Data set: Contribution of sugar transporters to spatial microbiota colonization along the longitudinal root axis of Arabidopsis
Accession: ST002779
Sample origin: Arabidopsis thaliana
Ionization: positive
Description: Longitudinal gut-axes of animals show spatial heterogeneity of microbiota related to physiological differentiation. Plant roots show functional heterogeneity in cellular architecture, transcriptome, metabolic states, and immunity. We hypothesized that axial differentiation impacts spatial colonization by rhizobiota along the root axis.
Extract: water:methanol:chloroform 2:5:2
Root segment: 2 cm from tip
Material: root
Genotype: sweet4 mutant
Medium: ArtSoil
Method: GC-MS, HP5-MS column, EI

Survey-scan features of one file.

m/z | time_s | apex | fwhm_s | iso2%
201.0 | 662 | 2.2e3 | 2 | -
191.0 | 662 | 2.1e3 | 2 | -
102.0 | 662 | 2.0e3 | 2 | -
145.0 | 662 | 2.0e3 | 2 | -
243.1 | 662 | 1.2e4 | 1 | 11
103.0 | 662 | 9.1e3 | 2 | -
111.0 | 662 | 3.2e3 | 2 | -
141.0 | 662 | 1.9e3 | 2 | -
185.0 | 662 | 1.5e3 | 2 | -
172.0 | 662 | 1.5e3 | 2 | -
275.1 | 662 | 1.4e3 | 2 | -
227.1 | 662 | 2.1e3 | 3 | -
143.0 | 662 | 2.0e3 | 2 | -
114.0 | 662 | 1.7e3 | 3 | -
221.0 | 663 | 2.6e3 | 2 | -
281.0 | 666 | 1.7e3 | 3 | -
93.0 | 666 | 2.4e3 | 2 | -
88.0 | 666 | 1.7e3 | 2 | -
108.0 | 666 | 1.4e3 | 2 | -
109.1 | 667 | 1.1e4 | 2 | -
72.1 | 667 | 8.7e3 | 2 | -
132.0 | 667 | 8.2e3 | 2 | -
113.0 | 667 | 8.1e3 | 2 | -
173.1 | 667 | 6.9e3 | 1 | -
121.1 | 667 | 6.3e3 | 2 | 17
95.1 | 667 | 5.6e3 | 2 | -
71.0 | 667 | 5.2e3 | 2 | -
61.0 | 667 | 3.6e3 | 2 | -
185.1 | 667 | 3.5e3 | 2 | -
101.0 | 667 | 3.1e3 | 2 | -
82.1 | 667 | 2.7e3 | 2 | -
124.0 | 667 | 1.5e3 | 2 | -
114.0 | 667 | 1.4e3 | 2 | -
96.1 | 667 | 9.1e3 | 2 | -
201.1 | 667 | 6.5e3 | 2 | 11
70.1 | 667 | 6.1e3 | 2 | -
214.1 | 667 | 6.0e3 | 2 | -
87.1 | 667 | 5.3e3 | 2 | -
116.0 | 667 | 4.5e3 | 2 | -
115.0 | 667 | 3.5e3 | 2 | -
